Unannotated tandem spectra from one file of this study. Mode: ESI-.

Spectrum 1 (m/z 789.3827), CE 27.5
789.382; 14 / 753.401; 4 / 543.280; 11 / 445.208; 8 / 307.192; 25 / 289.180; 7 / 263.201; 5 / 253.092; 5 / 227.129; 20 / 211.134; 4 / 209.118; 53 / 101.024; 4 / 71.014; 7 / 61.988; 100

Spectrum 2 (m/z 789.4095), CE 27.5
789.409; 100 / 225.007; 21 / 164.986; 14 / 152.986; 6 / 148.991; 6 / 134.976; 7 / 122.976; 5 / 106.981; 4 / 94.981; 18 / 80.965; 87 / 79.957; 16 / 78.986; 7 / 71.014; 9 / 61.988; 5

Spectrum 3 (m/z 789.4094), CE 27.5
789.410; 62 / 225.007; 12 / 164.986; 8 / 152.986; 5 / 148.992; 5 / 134.976; 4 / 122.976; 4 / 94.981; 11 / 87.009; 3 / 80.965; 54 / 79.957; 11 / 78.986; 5 / 71.014; 6 / 61.988; 100

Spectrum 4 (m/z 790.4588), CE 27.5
80.965; 3 / 61.988; 100

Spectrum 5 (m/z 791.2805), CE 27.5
117.929; 5 / 117.019; 17 / 116.929; 100 / 99.926; 9 / 99.009; 2 / 73.029; 9

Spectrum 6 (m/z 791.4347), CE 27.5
791.424; 31 / 643.374; 9 / 492.024; 8 / 468.188; 7 / 278.220; 9 / 277.217; 88 / 235.080; 8 / 227.127; 12 / 210.121; 10 / 209.118; 100 / 104.923; 9 / 103.045; 7 / 68.982; 8 / 61.988; 15

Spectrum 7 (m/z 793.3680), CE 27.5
292.130; 8 / 291.127; 100 / 96.960; 66 / 79.957; 2

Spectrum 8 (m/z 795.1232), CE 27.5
409.990; 6 / 408.987; 63 / 330.034; 8 / 329.030; 100 / 315.010; 6 / 314.007; 77 / 299.986; 4 / 298.983; 50 / 270.988; 22 / 96.960; 4

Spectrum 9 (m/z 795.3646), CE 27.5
209.118; 3 / 89.024; 6 / 88.988; 100 / 60.993; 18

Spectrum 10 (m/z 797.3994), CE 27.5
292.130; 7 / 291.127; 100 / 96.960; 64

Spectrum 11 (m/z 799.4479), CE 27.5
445.208; 4 / 294.215; 3 / 293.212; 39 / 275.201; 5 / 253.093; 11 / 235.082; 4 / 227.129; 10 / 210.121; 8 / 209.118; 100 / 195.139; 2 / 163.113; 3 / 83.050; 4 / 61.988; 5 / 59.014; 4

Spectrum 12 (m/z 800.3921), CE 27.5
96.960; 3 / 61.988; 100

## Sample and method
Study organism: Camellia sinensis
Instrument: Q Exactive
Data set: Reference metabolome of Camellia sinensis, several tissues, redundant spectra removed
